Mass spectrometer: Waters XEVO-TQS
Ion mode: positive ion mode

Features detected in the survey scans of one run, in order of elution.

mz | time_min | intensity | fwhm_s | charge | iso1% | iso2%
455.299 | 0.75 | 3.2e7 | 8 | - | - | -
383.214 | 0.75 | 3.2e7 | 16 | - | - | -
429.150 | 0.75 | 3.2e7 | 8 | - | - | -
454.921 | 0.75 | 3.1e7 | 8 | - | - | -
383.277 | 0.75 | 3.1e7 | 16 | - | - | -
429.024 | 0.75 | 3.1e7 | 14 | - | - | -
383.088 | 0.75 | 3.1e7 | 12 | - | - | -
429.087 | 0.75 | 3.0e7 | 8 | - | - | -
429.213 | 0.75 | 3.0e7 | 8 | - | - | -
383.025 | 0.75 | 3.0e7 | 12 | - | - | -
428.960 | 0.75 | 3.0e7 | 8 | - | - | -
429.276 | 0.75 | 2.9e7 | 10 | - | - | -
428.897 | 0.75 | 2.8e7 | 8 | - | - | -
383.403 | 0.75 | 2.8e7 | 12 | - | - | -
428.645 | 0.75 | 2.6e7 | 6 | - | - | -
428.771 | 0.75 | 2.5e7 | 8 | - | - | -
428.708 | 0.75 | 2.5e7 | 8 | - | - | -
441.311 | 0.79 | 4.2e7 | 10 | - | - | -
427.070 | 0.79 | 4.0e7 | 8 | - | - | -
427.259 | 0.79 | 3.9e7 | 10 | - | - | -
427.133 | 0.79 | 3.8e7 | 10 | - | - | -
441.437 | 0.79 | 3.7e7 | 10 | - | - | -
427.007 | 0.79 | 3.7e7 | 8 | - | - | -
427.196 | 0.79 | 3.6e7 | 8 | - | - | -
415.287 | 0.79 | 3.5e7 | 14 | - | - | -
415.098 | 0.79 | 3.5e7 | 16 | - | - | -
415.161 | 0.79 | 3.5e7 | 16 | - | - | -
413.019 | 0.79 | 3.5e7 | 8 | - | - | -
413.082 | 0.79 | 3.4e7 | 8 | - | - | -
415.224 | 0.79 | 3.4e7 | 14 | - | - | -
415.035 | 0.79 | 3.3e7 | 16 | - | - | -
414.846 | 0.79 | 3.3e7 | 14 | - | - | -
426.818 | 0.79 | 3.3e7 | 8 | - | - | -
414.972 | 0.79 | 3.3e7 | 14 | - | - | -
414.783 | 0.79 | 3.3e7 | 12 | - | - | -
413.271 | 0.79 | 3.3e7 | 10 | - | - | -
414.909 | 0.79 | 3.3e7 | 14 | - | - | -
413.145 | 0.79 | 3.2e7 | 8 | - | - | -
426.944 | 0.79 | 3.2e7 | 8 | - | - | -
426.881 | 0.79 | 3.2e7 | 8 | - | - | -
383.151 | 0.79 | 3.1e7 | 12 | - | - | -
397.077 | 0.79 | 3.1e7 | 12 | - | - | -
413.334 | 0.79 | 3.0e7 | 8 | - | - | -
397.140 | 0.79 | 3.0e7 | 12 | - | - | -
414.720 | 0.79 | 3.0e7 | 14 | - | - | -
440.680 | 0.79 | 3.0e7 | 12 | - | - | -
397.203 | 0.79 | 2.9e7 | 12 | - | - | -
383.340 | 0.79 | 2.9e7 | 18 | - | - | -
413.397 | 0.79 | 2.9e7 | 8 | - | - | -
414.657 | 0.79 | 2.9e7 | 14 | - | - | -
396.825 | 0.79 | 2.8e7 | 12 | - | - | -
382.899 | 0.79 | 2.8e7 | 12 | - | - | -
412.830 | 0.79 | 2.7e7 | 8 | - | - | -
396.762 | 0.79 | 2.7e7 | 12 | - | - | -
428.834 | 0.79 | 2.7e7 | 10 | - | - | -
382.836 | 0.79 | 2.7e7 | 14 | - | - | -
397.329 | 0.79 | 2.5e7 | 12 | - | - | -
415.350 | 0.82 | 3.2e7 | 14 | - | - | -
415.413 | 0.82 | 3.0e7 | 14 | - | - | -
414.594 | 0.82 | 2.7e7 | 14 | - | - | -
370.927 | 0.82 | 2.0e7 | 14 | - | - | -
371.053 | 0.82 | 2.0e7 | 14 | - | - | -
371.179 | 0.82 | 2.0e7 | 12 | - | - | -
370.990 | 0.82 | 2.0e7 | 14 | - | - | -
371.242 | 0.82 | 2.0e7 | 14 | - | - | -
452.085 | 0.85 | 3.9e7 | 8 | - | - | -
355.362 | 0.85 | 2.3e7 | 14 | - | - | -
495.750 | 0.92 | 3.7e7 | 8 | - | - | -
495.687 | 0.92 | 3.1e7 | 10 | - | - | -
354.417 | 0.92 | 3.0e7 | 18 | - | - | -
354.480 | 0.92 | 3.0e7 | 22 | - | - | -
367.965 | 0.92 | 2.5e7 | 16 | - | - | -
368.154 | 0.92 | 2.5e7 | 26 | - | - | -
368.280 | 0.92 | 2.4e7 | 14 | - | - | -
368.217 | 0.92 | 2.4e7 | 12 | - | - | -
368.028 | 0.92 | 2.4e7 | 48 | - | - | -
367.902 | 0.92 | 2.3e7 | 38 | - | - | -
482.330 | 0.92 | 2.2e7 | 14 | - | - | -
428.582 | 0.99 | 1.1e7 | 34 | - | - | -
468.342 | 1.02 | 3.4e7 | 10 | - | - | -
468.216 | 1.02 | 3.3e7 | 18 | - | - | -
468.468 | 1.02 | 3.3e7 | 8 | - | - | -
468.027 | 1.02 | 3.3e7 | 8 | 2 | 88 | -
468.405 | 1.02 | 3.2e7 | 18 | - | - | -
467.964 | 1.02 | 3.2e7 | 10 | - | - | -
468.279 | 1.02 | 3.2e7 | 18 | - | - | -
467.901 | 1.02 | 3.2e7 | 10 | - | - | -
468.090 | 1.02 | 3.1e7 | 18 | - | - | -
468.153 | 1.02 | 3.1e7 | 18 | - | - | -
467.775 | 1.02 | 2.9e7 | 10 | - | - | -
467.838 | 1.02 | 2.9e7 | 10 | - | - | -
482.204 | 1.02 | 2.1e7 | 14 | - | - | -
482.456 | 1.02 | 1.9e7 | 10 | - | - | -
482.078 | 1.02 | 1.9e7 | 14 | 2 | 75 | -
482.141 | 1.02 | 1.9e7 | 14 | - | - | -
467.648 | 1.02 | 1.8e7 | 10 | - | - | -
482.519 | 1.02 | 1.6e7 | 10 | - | - | -
114.370 | 1.02 | 1.4e7 | 130 | - | - | -
399.282 | 1.09 | 1.1e7 | 76 | - | - | -
461.978 | 1.09 | 1.0e7 | 106 | - | - | -
398.715 | 1.09 | 8.9e6 | 78 | - | - | -
354.543 | 1.12 | 1.1e7 | 112 | - | - | -
399.156 | 1.12 | 9.9e6 | 90 | - | - | -
414.783 | 1.12 | 8.7e6 | 64 | - | - | -
414.846 | 1.12 | 7.5e6 | 80 | - | - | -
414.468 | 1.12 | 7.2e6 | 54 | - | - | -
368.091 | 1.15 | 1.2e7 | 100 | - | - | -
367.587 | 1.15 | 1.1e7 | 108 | - | - | -
355.362 | 1.15 | 1.1e7 | 92 | - | - | -
163.216 | 1.15 | 6.2e6 | 28 | - | - | -
162.838 | 1.15 | 6.1e6 | 10 | - | - | -
280.814 | 1.19 | 1.1e7 | 102 | - | - | -
367.650 | 1.19 | 1.0e7 | 82 | - | - | -
371.116 | 1.19 | 8.6e6 | 74 | - | - | -
280.499 | 1.19 | 7.6e6 | 64 | - | - | -
163.153 | 1.19 | 6.9e6 | 38 | - | - | -
282.075 | 1.19 | 6.3e6 | 18 | - | - | -
163.027 | 1.19 | 6.3e6 | 44 | - | - | -
282.579 | 1.19 | 5.9e6 | 8 | - | - | -
362.987 | 1.19 | 5.6e6 | 16 | - | - | -
362.861 | 1.19 | 5.4e6 | 16 | - | - | -
328.077 | 1.22 | 1.8e7 | 36 | - | - | -
328.014 | 1.22 | 1.8e7 | 34 | 2 | 47 | -
327.699 | 1.22 | 1.6e7 | 30 | - | - | -
327.636 | 1.22 | 1.5e7 | 154 | - | - | -
328.329 | 1.22 | 1.5e7 | 20 | - | - | -
283.209 | 1.22 | 8.9e6 | 12 | - | - | -
283.335 | 1.22 | 7.7e6 | 22 | - | - | -
363.050 | 1.22 | 6.6e6 | 12 | - | - | -
327.825 | 1.25 | 1.8e7 | 28 | - | - | -
113.740 | 1.25 | 1.8e7 | 152 | - | - | -
328.140 | 1.25 | 1.7e7 | 72 | - | - | -
327.951 | 1.25 | 1.6e7 | 32 | 2 | 49 | -
328.266 | 1.25 | 1.6e7 | 42 | - | - | -
328.203 | 1.25 | 1.6e7 | 48 | - | - | -
327.888 | 1.25 | 1.6e7 | 34 | - | - | -
327.762 | 1.25 | 1.5e7 | 42 | - | - | -
283.146 | 1.25 | 9.9e6 | 44 | - | - | -
282.831 | 1.25 | 9.7e6 | 20 | - | - | -
283.083 | 1.25 | 9.7e6 | 24 | - | - | -
283.020 | 1.25 | 9.1e6 | 62 | - | - | -
282.957 | 1.25 | 8.5e6 | 30 | - | - | -
415.098 | 1.25 | 8.3e6 | 70 | - | - | -
283.272 | 1.25 | 8.2e6 | 24 | - | - | -
282.705 | 1.25 | 7.8e6 | 10 | - | - | -
370.801 | 1.25 | 7.5e6 | 46 | - | - | -
282.642 | 1.25 | 7.4e6 | 8 | - | - | -
280.436 | 1.25 | 7.2e6 | 60 | - | - | -
282.768 | 1.25 | 7.0e6 | 24 | - | - | -
283.398 | 1.25 | 6.9e6 | 8 | - | - | -
370.611 | 1.25 | 6.3e6 | 26 | - | - | -
148.972 | 1.25 | 6.0e6 | 36 | - | - | -
328.392 | 1.29 | 1.5e7 | 22 | - | - | -
280.940 | 1.29 | 1.1e7 | 102 | - | - | -
281.192 | 1.29 | 1.1e7 | 100 | - | - | -
280.877 | 1.29 | 1.0e7 | 102 | - | - | -
280.751 | 1.29 | 1.0e7 | 98 | - | - | -
280.562 | 1.29 | 9.1e6 | 94 | - | - | -
282.894 | 1.29 | 8.7e6 | 14 | - | - | -
370.737 | 1.29 | 7.5e6 | 60 | - | - | -
428.708 | 1.29 | 7.4e6 | 78 | - | - | -
114.055 | 1.32 | 2.0e7 | 164 | - | - | -
281.129 | 1.32 | 1.1e7 | 96 | - | - | -
281.066 | 1.32 | 1.0e7 | 102 | - | - | -
414.720 | 1.32 | 8.1e6 | 74 | - | - | -
414.594 | 1.32 | 7.4e6 | 36 | - | - | -
363.239 | 1.32 | 6.6e6 | 16 | - | - | -
429.276 | 1.32 | 6.5e6 | 34 | - | - | -
341.121 | 1.32 | 6.3e6 | 26 | - | - | -
113.803 | 1.35 | 1.9e7 | 172 | - | - | -
280.688 | 1.35 | 1.0e7 | 92 | - | - | -
371.242 | 1.35 | 9.0e6 | 66 | - | - | -
267.769 | 1.35 | 5.5e6 | 18 | - | - | -
281.255 | 1.39 | 9.9e6 | 102 | - | - | -
367.524 | 1.42 | 1.2e7 | 116 | - | - | -
400.416 | 1.42 | 5.5e6 | 20 | - | - | -
194.917 | 1.42 | 5.4e6 | 10 | - | - | -
282.138 | 1.42 | 5.0e6 | 18 | - | - | -
195.169 | 1.45 | 6.1e6 | 26 | - | - | -
370.990 | 1.49 | 7.8e6 | 54 | - | - | -
371.053 | 1.49 | 7.6e6 | 80 | - | - | -
148.783 | 1.49 | 6.4e6 | 28 | - | - | -
371.431 | 1.49 | 5.9e6 | 20 | - | - | -
368.406 | 1.52 | 7.7e6 | 48 | - | - | -
354.165 | 1.55 | 6.4e6 | 12 | - | - | -
368.343 | 1.59 | 9.8e6 | 68 | - | - | -
162.775 | 1.59 | 6.5e6 | 20 | - | - | -
149.161 | 1.59 | 5.8e6 | 28 | - | - | -
112.983 | 1.59 | 5.0e6 | 8 | - | - | -
462.167 | 1.62 | 1.0e7 | 94 | - | - | -
356.244 | 1.62 | 5.5e6 | 14 | - | - | -
354.291 | 1.62 | 5.1e6 | 10 | - | - | -
399.408 | 1.65 | 9.4e6 | 72 | - | - | -
355.614 | 1.65 | 6.7e6 | 24 | - | - | -
148.909 | 1.65 | 6.3e6 | 28 | - | - | -
355.173 | 1.69 | 1.4e7 | 112 | - | - | -
372.439 | 1.69 | 1.2e7 | 14 | - | - | -
355.425 | 1.69 | 8.8e6 | 84 | - | - | -
371.494 | 1.69 | 7.4e6 | 30 | - | - | -
355.866 | 1.69 | 7.1e6 | 44 | - | - | -
